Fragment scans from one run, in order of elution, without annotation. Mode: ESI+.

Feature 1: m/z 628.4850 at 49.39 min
265.2888	11
266.2871	15
271.2826	18
289.2911	11
321.3425	14
327.3183	11
339.3854	26
340.3995	16
345.4036	44
346.3825	31
515.4231	13
541.5439	42
554.7181	21
568.6984	14
570.5388	14
572.5235	22
583.5200	10
593.5728	11
596.6190	13
609.8203	25
610.6345	100
611.4882	31

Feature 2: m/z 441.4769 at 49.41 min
100.1370	8
138.1059	8
139.1400	5
156.1579	25
157.0962	19
189.1996	10
217.1651	6
231.2826	6
234.2433	4
235.0765	9
273.3044	37
302.1153	5
303.1595	19
315.3269	7
349.3968	23
371.4299	10
381.4016	12
385.2697	12
395.2624	5
396.4184	8
423.4867	100
424.4585	14

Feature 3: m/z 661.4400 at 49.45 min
399.1713	3
493.2500	10
549.3124	52
605.3755	100
661.4380	90

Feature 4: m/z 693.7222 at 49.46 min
124.9998	3
146.9812	5
184.0731	100
185.0767	15
186.0776	1
340.3570	20
354.3725	79
547.4656	1
605.3657	1

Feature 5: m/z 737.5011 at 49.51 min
184.0291	39
364.3372	27
375.3759	16
555.5371	12
581.3946	14
597.5383	15
637.1719	10
653.5769	26
661.5013	21
662.5577	100
663.6016	8
675.5129	18
678.9302	20
679.6205	66
680.5792	19
682.6127	11
692.6229	9
693.5967	13
703.6670	8
719.7229	16
720.7642	40
721.6904	8

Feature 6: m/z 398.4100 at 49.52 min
97.1014	2
111.1170	1
341.3614	1
352.3950	3
354.3730	6
368.3885	3
370.4044	100
380.3885	38

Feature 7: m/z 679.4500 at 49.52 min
124.9999	3
184.0733	100
185.0770	18
186.0783	2
340.3573	45
342.3543	1
511.2651	2
567.3239	3

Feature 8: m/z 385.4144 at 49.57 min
329.3774	3
340.3893	100
341.1603	2
367.4436	11
368.2859	3

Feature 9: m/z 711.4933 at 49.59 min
183.9892	4
340.4141	5
390.3762	5
569.6382	4
570.6285	5
580.7446	5
598.6024	10
599.5753	5
635.7078	3
647.5863	5
648.6366	9
651.7161	9
652.5763	100
653.6923	9
654.6697	6
655.5208	22
665.6436	9
666.5684	8
679.6002	4
692.8527	14
693.7323	33
694.5522	22

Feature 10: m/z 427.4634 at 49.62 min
129.1209	6
135.1540	3
185.1009	49
203.2104	12
217.0448	8
259.2441	11
269.1968	51
273.0919	3
287.2232	10
297.2682	23
301.3552	7
315.3083	92
342.4167	14
343.3737	4
367.4289	13
382.4706	4
385.4615	3
392.4822	7
395.4071	3
409.4579	62
410.4628	100
427.4649	40

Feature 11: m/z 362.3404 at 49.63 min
95.1211	9
109.1297	16
123.1408	17
137.1593	7
140.0837	5
157.0782	6
235.1483	9
239.2426	5
251.2950	6
264.3163	4
287.3448	5
288.2259	6
302.2601	8
306.3811	8
315.3418	6
317.3217	4
320.3791	15
326.3327	6
327.3048	6
343.3851	15
344.3821	100
345.3195	17

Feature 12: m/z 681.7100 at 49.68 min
90.0771	4
99.9696	4
105.8698	5
184.0723	19
185.0759	7
186.0780	6
239.9948	4
340.3574	50
341.3602	100
342.3632	46
378.0432	5
520.8290	4
586.5587	4
590.7507	4
597.5164	6
637.8051	4
649.5384	19

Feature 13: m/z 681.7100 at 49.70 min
340.3991	52
341.3821	100
342.3698	55
343.3253	1
625.4225	3
649.7082	1
663.6239	3

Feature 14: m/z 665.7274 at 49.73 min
184.1075	2
291.1785	2
326.3522	89
326.9790	4
522.5802	3
524.5251	4
542.5745	2
553.4498	4
591.5494	7
605.6750	3
607.5480	6
608.6047	10
609.4479	33
610.4154	2
619.2524	3
620.5441	7
629.7073	2
630.7192	2
646.6759	2
647.5698	100
648.6450	10
665.7228	26

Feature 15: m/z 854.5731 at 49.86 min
184.1372	16
307.9811	15
528.5730	19
541.7594	12
669.8158	35
713.7903	11
724.4976	11
741.9056	13
742.7836	33
753.6709	15
767.6600	23
769.7296	12
778.8442	12
794.6991	22
796.0497	14
796.8353	14
818.8633	11
820.8577	11
822.8031	17
836.2506	11
836.9004	100
837.7955	46

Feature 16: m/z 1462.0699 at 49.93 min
730.6774	77
731.6670	100
732.6348	32
744.6897	12
745.7135	16
746.6421	5
816.8531	1
817.8588	1
854.7633	1
913.7892	4
914.8060	6
915.8035	2
1401.6801	1
1402.3809	3
1403.3051	2

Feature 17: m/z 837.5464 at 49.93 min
142.1225	8
146.9819	15
156.8141	5
182.1501	5
183.1815	6
184.0733	100
185.0772	11
227.1993	17
228.2050	8
251.1913	6
278.3066	6
279.8929	5
374.7531	6
389.1719	6
569.4554	19
578.2308	6
654.3651	8
667.4974	7
693.4457	14
752.5142	6

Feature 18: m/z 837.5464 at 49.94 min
184.1297	12
227.2811	16
255.2605	8
463.5686	8
577.6888	23
628.6261	7
629.8909	8
652.7416	32
678.6226	7
696.7345	12
698.9325	7
706.7784	21
707.7653	15
725.6805	28
752.1808	14
752.7820	100
755.7979	8
778.5865	22
779.7163	12
793.5864	8
819.8057	45
820.6481	19

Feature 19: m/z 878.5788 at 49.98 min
309.2274	3
326.3690	100
328.3452	5
339.2105	3
615.6381	2
619.0427	3
679.6593	2
701.4751	4
718.6774	3
765.8236	3
766.6943	9
767.4423	3
802.8767	5
815.7794	3
817.6102	4
820.5607	5
825.7629	3
842.8220	3
846.6359	4
859.8085	3
860.8212	16
861.6210	9

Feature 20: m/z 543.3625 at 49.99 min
307.1094	9
363.1718	100
419.2343	70
475.2974	18

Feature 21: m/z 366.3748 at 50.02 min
95.0838	10
111.1483	14
123.1328	11
125.0727	9
137.1398	4
179.2156	9
184.1927	5
198.2144	10
212.2600	14
221.1852	6
240.2195	26
254.2827	23
268.2841	34
282.3237	39
291.3513	7
292.3027	9
296.3667	28
310.3065	100
321.3123	5
338.3392	7
347.3974	15
349.3500	26

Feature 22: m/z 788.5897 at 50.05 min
184.0062	22
185.0548	2
552.7574	1
560.7285	1
601.5970	12
602.5847	20
603.6219	100
604.5945	4
631.7323	1
647.7220	2
674.7220	1
675.8088	1
676.6494	4
729.0713	2
730.6233	59
731.6288	1
770.8896	8
771.8289	1

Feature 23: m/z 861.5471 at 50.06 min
182.1703	6
283.0519	15
284.0108	5
285.0478	7
519.7151	3
555.5185	2
578.8013	3
579.7075	5
599.6688	3
600.7127	2
601.6499	35
605.4427	2
619.7781	2
676.7489	2
679.6934	2
729.7842	3
730.6777	100
731.7804	3
749.2081	2
805.6099	3
843.7683	10
844.6647	2

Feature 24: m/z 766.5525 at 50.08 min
184.0653	37
185.0058	8
377.4025	11
390.4130	6
403.3438	5
417.9276	3
449.4840	5
622.7920	3
623.5155	21
624.7485	5
625.6631	30
679.4908	100
692.7775	4
704.0294	5
706.6681	4
707.5222	4
708.6278	10
710.6509	4
730.7142	5
747.7402	10
748.6799	37
749.5643	49

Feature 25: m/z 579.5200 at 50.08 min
123.1380	8
135.1130	12
137.1052	8
149.1967	7
151.1873	9
163.1632	7
239.2543	63
240.2808	47
247.2373	22
248.2724	21
265.3293	93
266.2970	100
267.3011	17
321.3279	37
322.3462	51
323.3295	12
504.6096	36
505.6633	9
522.7189	10
523.5109	7
560.7263	12
561.6487	16

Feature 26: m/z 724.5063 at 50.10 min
281.2466	2
439.2050	1
440.2070	2
455.2037	1
495.2633	5
496.2696	12
511.2612	20
512.2640	39
551.3256	4
552.3308	15
567.3231	35
568.3264	100
606.3776	4
607.3757	1
608.3940	5
622.6911	1
623.3843	18
624.3893	96
634.4111	2
662.4421	4
679.4428	2
680.4520	34

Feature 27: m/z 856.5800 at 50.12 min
314.3862	5
531.4719	100
601.6605	8
623.8813	5
635.5695	5
657.8605	4
662.5593	4
671.8119	19
736.5554	5
744.7562	18
754.6384	5
769.7443	5
771.0275	7
796.6583	5
798.7841	14
810.4260	6
818.3719	6
822.8466	6
831.0757	8
838.1045	4
838.7698	53
839.8854	11

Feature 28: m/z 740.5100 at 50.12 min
95.0852	5
97.1013	4
98.9842	3
109.1012	5
121.1013	4
155.0101	28
184.0726	5
211.0368	12
265.2525	3
509.2435	5
527.2556	41
535.2939	7
549.3207	3
551.3284	4
565.3030	3
583.3176	100
591.3587	14
592.3718	4
605.3754	8
639.3806	70
647.4225	19
695.4423	22

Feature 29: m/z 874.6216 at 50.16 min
195.1091	39
196.1382	100
339.3765	4
608.5841	4
672.3523	2
674.7806	3
680.8069	2
689.8201	85
690.9755	2
731.5546	2
734.9188	2
738.1195	2
743.6886	2
761.7505	3
762.7341	2
779.7758	3
816.8353	2
838.9720	2
840.7312	2
842.9177	2
856.7971	15
857.6954	2

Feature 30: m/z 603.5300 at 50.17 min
205.1658	2
206.1681	2
265.2896	2
271.2111	5
272.2568	7
273.3217	3
311.3006	2
313.2807	61
314.2823	100
315.2606	48
315.8963	2
341.3745	8
342.3481	14
343.3934	9
346.3347	2
368.3619	3
545.6453	2
547.3251	4
567.8020	2
584.6047	2
585.6179	11
586.6008	22

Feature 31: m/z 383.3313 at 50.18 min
95.0856	2
97.0648	1
107.0855	1
109.1012	2
121.1011	1
123.1168	1
135.1168	2
137.1322	1
149.0960	1
149.1323	1
151.1481	1
161.0960	2
163.1116	1
163.1481	4
175.1118	2
177.1637	1
191.1792	1
247.2419	13
325.2891	1
327.0780	50
365.3202	1
383.3307	100

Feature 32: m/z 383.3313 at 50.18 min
95.0753	2
97.1132	1
109.1120	16
121.1360	1
127.1487	9
135.1325	3
149.1089	3
161.1306	4
163.1917	18
175.1616	4
177.1410	5
239.2403	3
247.2845	70
257.2096	2
287.2959	2
301.3338	2
323.3825	2
325.3553	6
327.1327	100
328.1509	6
365.4467	26
366.4542	2

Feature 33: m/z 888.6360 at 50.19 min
194.9154	26
210.1080	100
211.1052	43
327.3408	4
340.4085	4
600.2448	3
626.4593	3
629.4669	14
697.5466	3
705.0107	9
718.7076	4
758.8210	4
766.6329	5
787.6641	3
818.6661	3
827.6532	5
829.9066	3
830.8854	3
831.8243	3
857.8937	13
871.8362	14
872.6349	3

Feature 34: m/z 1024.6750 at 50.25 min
281.2470	3
502.7387	2
520.5778	43
538.6687	6
650.6186	4
682.6880	7
700.6151	6
839.7347	1
844.8269	14
862.2355	3
862.9148	10
865.9269	1
866.8505	3
871.8434	1
882.8835	4
894.7743	2
910.8364	2
912.8632	1
948.9214	1
992.9465	1
1006.8158	100
1007.5891	4

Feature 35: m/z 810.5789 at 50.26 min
184.0759	14
306.1763	6
505.5645	15
601.6822	4
623.6229	4
625.0055	3
625.6257	100
647.5570	6
650.6455	8
651.5245	12
652.6768	13
669.6582	44
679.6893	3
680.6301	4
695.5646	18
696.4933	4
751.7552	3
752.7743	5
764.7145	3
765.5736	8
792.7054	20
793.6399	17

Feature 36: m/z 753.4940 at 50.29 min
184.0078	100
184.9944	1
571.5634	1
647.5225	3
648.4835	1
679.5826	13
693.6261	1
694.6180	8
695.5522	13
696.6647	3
707.7026	1
736.6899	2

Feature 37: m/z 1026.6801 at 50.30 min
283.3430	2
457.3708	2
490.6545	2
520.6031	15
521.6901	21
522.6703	12
538.7026	2
539.7715	2
540.7880	3
639.6168	2
684.1539	3
700.5457	2
702.0199	3
845.8234	6
846.7848	13
864.5109	16
880.8230	2
910.1237	2
942.7891	2
980.8850	3
1008.8185	100
1009.8818	8

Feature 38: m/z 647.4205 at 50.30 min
479.2349	10
535.2974	67
591.3600	100
647.4229	69

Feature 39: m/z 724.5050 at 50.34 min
184.0735	2
245.2255	1
340.3210	1
361.2741	2
439.2032	4
455.1965	2
493.2480	1
495.2651	16
511.2606	46
549.3115	2
551.3283	15
567.3229	100
605.3757	4
607.3897	4
623.3850	83
633.4050	4
661.4368	3
679.4474	24

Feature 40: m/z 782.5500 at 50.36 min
184.0208	100
184.9423	22
186.2202	7
262.1240	4
346.1769	8
479.5415	4
500.5583	3
641.7125	41
647.6117	33
669.7554	4
670.7587	8
677.6233	3
679.5513	5
695.5280	88
698.5839	3
719.7761	4
723.7653	9
724.6312	4
746.8719	3
763.9105	8
764.8779	29
765.7554	7

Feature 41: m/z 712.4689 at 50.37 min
95.0854	4
104.1073	3
107.0853	5
109.1009	5
121.1017	5
123.1169	5
135.1161	5
155.0106	10
184.0732	100
185.0770	14
211.0353	3
212.8959	2
246.8856	3
309.2803	6
311.2964	3
312.2621	3
327.2757	3
340.3212	10
449.2923	3
495.5349	3
572.4714	10
646.1502	3

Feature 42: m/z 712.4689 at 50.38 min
184.0453	23
340.3934	13
475.4722	6
571.4841	11
572.5765	100
600.6497	4
601.6356	11
611.5624	9
613.9487	4
614.7310	5
637.0085	4
637.7526	4
653.7136	5
655.7196	18
657.6239	9
666.3016	4
668.0122	4
668.7406	6
677.6420	8
694.7272	18
695.7029	51
696.5845	83

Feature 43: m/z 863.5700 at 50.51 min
499.3869	3
519.8441	3
520.6149	7
521.5880	36
539.5670	9
577.1102	3
580.5991	3
599.2079	4
601.5948	5
603.7369	19
611.7405	4
622.6488	3
631.8702	3
654.7429	4
683.8269	8
701.7642	5
731.7793	8
732.6903	32
733.5369	3
751.9248	5
845.7692	100
846.7391	6

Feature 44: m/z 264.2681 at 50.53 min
119.1294	6
122.1290	7
125.1156	7
133.1313	60
137.1817	8
152.0841	8
164.1846	7
166.1178	6
178.1619	15
187.1137	12
192.2064	25
201.2234	10
204.1777	34
205.0744	7
206.2500	20
207.2342	30
222.1404	17
223.1769	7
229.1391	9
236.2343	14
246.2564	100
247.1711	95

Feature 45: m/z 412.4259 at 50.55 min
112.9921	1
128.1645	2
142.1371	2
191.1701	1
202.1616	1
244.1876	2
300.3336	96
301.1983	14
312.3298	3
314.3518	3
334.3413	1
338.4060	23
351.3701	7
352.3669	5
355.4045	2
365.3719	3
367.4130	14
380.3953	2
381.3931	5
385.4599	2
394.4526	100
395.4662	14

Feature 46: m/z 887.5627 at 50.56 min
155.9952	6
184.0732	100
272.3152	6
283.0193	17
329.3985	6
399.2803	8
438.6575	6
627.5325	50
704.6368	6
719.3979	7
775.8871	7
831.3051	7
856.2659	7
868.9069	8

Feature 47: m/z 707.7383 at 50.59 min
125.0002	1
184.0731	100
185.0765	3
186.0776	3
354.3725	34
355.3759	34

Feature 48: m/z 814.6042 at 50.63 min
184.0639	49
185.0224	3
461.2412	4
475.3793	3
497.5033	3
548.7736	4
575.9323	4
627.6490	10
628.7314	20
629.6464	100
630.6050	4
637.6451	3
673.7743	3
702.6855	3
738.7976	3
755.6425	9
756.8665	15
758.7458	4
768.6410	5
778.5450	3
782.8064	3
796.7825	24

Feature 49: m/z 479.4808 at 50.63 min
109.1123	23
111.1000	15
123.1211	24
125.1274	17
137.1654	16
139.1223	10
140.1266	10
151.1108	45
153.1495	12
165.1722	17
179.1708	15
191.1702	8
193.1848	24
207.2203	7
319.3666	7
419.5105	9
423.4136	100
435.5355	10
443.5175	30
460.4968	18
461.5294	91
462.4506	9

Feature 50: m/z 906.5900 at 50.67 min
287.0965	27
295.2610	17
355.4202	13
429.2925	26
553.6420	19
559.7075	22
577.6611	13
601.6617	76
628.0468	15
650.8007	14
706.4784	14
720.7516	53
730.4620	17
793.7302	18
794.8446	30
848.8896	23
870.8898	14
871.8192	45
874.8082	26
888.0830	34
888.8671	100
889.8362	43

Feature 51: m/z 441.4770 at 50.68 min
189.1321	10
203.1815	11
217.1778	3
231.1931	80
231.9515	4
269.3067	6
273.2488	100
274.1601	6
283.1001	11
301.2977	3
315.3715	5
329.3113	3
340.4196	3
341.3771	4
356.3817	3
367.3559	15
370.6580	3
381.4080	7
385.3564	8
396.3953	4
423.4588	81
424.4741	15

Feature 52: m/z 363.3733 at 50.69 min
139.1340	5
149.1593	12
177.1989	10
195.2269	11
205.2571	11
209.1850	5
247.2296	40
251.2524	6
265.2448	12
271.3360	7
305.3821	7
307.1376	88
308.1672	11
319.3585	5
321.3718	5
327.3372	8
345.3863	100
346.4030	8

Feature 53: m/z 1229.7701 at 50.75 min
386.3137	34
697.5075	22
718.8641	23
767.8726	23
862.7197	27
865.0891	28
931.0280	33
938.8601	38
969.1202	51
980.7582	19
1026.9152	35
1044.9169	40
1047.2682	22
1071.9279	41
1078.2308	43
1084.4946	30
1087.9729	25
1099.7924	48
1118.1326	100
1138.9703	39
1144.7123	35
1171.9742	21

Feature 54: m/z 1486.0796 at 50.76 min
730.6587	96
731.6430	40
732.5582	1
744.6938	12
745.7026	6
756.6564	100
757.6756	50
758.7579	1
770.7688	14
771.7104	6
841.8671	1
854.7168	1
913.6898	5
914.7068	3
939.8357	5
940.7286	3
1427.1744	3
1428.1960	4

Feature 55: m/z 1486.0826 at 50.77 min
730.6500	89
731.5523	3
744.7598	11
756.6592	100
757.6263	2
770.6631	13
913.7928	4
939.7396	6
1427.1991	5

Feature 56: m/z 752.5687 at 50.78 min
104.1069	1
124.9998	2
146.9817	25
184.0732	100
311.2577	1
439.2213	2
547.4719	11
569.4536	26
693.4454	6

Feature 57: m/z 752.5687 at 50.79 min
184.0875	18
569.5571	22
693.5464	100
694.2780	5

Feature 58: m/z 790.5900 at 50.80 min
184.0494	100
185.0081	5
528.6595	2
577.6278	5
578.5922	2
591.4456	2
603.6517	2
604.8242	5
605.6442	78
606.8654	2
649.6578	3
677.7213	3
678.5646	3
727.7634	3
729.6782	2
730.8445	3
731.6823	13
732.6372	30
745.8922	2
771.8489	5
772.7245	24
773.8214	7

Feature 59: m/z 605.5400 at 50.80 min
135.0723	11
149.1342	6
247.2740	22
248.2806	15
249.2788	6
265.2622	100
266.2737	87
267.3331	29
321.3439	28
322.3756	27
323.3260	15
530.6074	18
531.5833	24
544.9676	6
545.6576	9
547.5683	8
548.6866	10
549.5704	37
569.6032	5
586.8631	8
587.6489	54
588.7167	9

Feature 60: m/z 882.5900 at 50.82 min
280.1737	7
282.9573	9
307.2289	8
324.3473	8
577.5972	100
601.6257	8
603.8013	16
623.6029	8
688.7499	8
695.9277	11
696.7035	37
697.7518	7
770.8361	14
783.4659	6
822.7758	12
823.6564	10
824.8020	23
847.1007	7
848.9572	7
864.1606	12
864.9503	42
865.9840	10

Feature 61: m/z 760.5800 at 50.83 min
184.0219	100
184.9856	14
186.0331	11
187.0228	2
241.1807	1
353.3199	2
465.4098	6
490.5341	3
504.3024	1
505.1860	1
522.4584	1
536.4332	2
575.5782	20
602.6025	3
619.5988	7
648.5790	23
741.7167	1
742.7272	6
743.7091	1

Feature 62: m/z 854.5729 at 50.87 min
184.0892	9
340.3092	6
376.4121	7
502.5290	9
574.2618	6
575.7041	18
577.7423	7
669.7078	7
695.5870	14
714.8790	5
725.7084	7
737.5720	7
742.3356	18
794.6588	16
795.6289	7
796.7476	11
818.8688	6
820.1401	6
820.8175	26
822.7799	11
836.7186	100
837.7620	33

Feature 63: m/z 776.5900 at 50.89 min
184.0258	100
369.3246	4
387.3795	7
390.2875	20
496.5291	4
577.7490	8
589.7593	4
590.6429	8
591.6107	32
593.6492	12
635.6718	7
663.6862	9
664.6997	5
700.7603	5
716.6573	7
717.5393	75
718.6459	70
733.7263	4
744.4216	5
757.9635	10
758.7944	31
759.7114	11

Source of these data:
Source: Homo sapiens
Instrument: LTQ Orbitrap Velos
Preparation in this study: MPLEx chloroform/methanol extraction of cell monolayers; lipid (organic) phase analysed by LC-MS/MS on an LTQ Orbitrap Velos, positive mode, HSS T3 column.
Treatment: mock infection
Time: 36 h
Method: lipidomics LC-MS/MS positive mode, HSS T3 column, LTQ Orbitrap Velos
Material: primary human airway epithelial cells
Title: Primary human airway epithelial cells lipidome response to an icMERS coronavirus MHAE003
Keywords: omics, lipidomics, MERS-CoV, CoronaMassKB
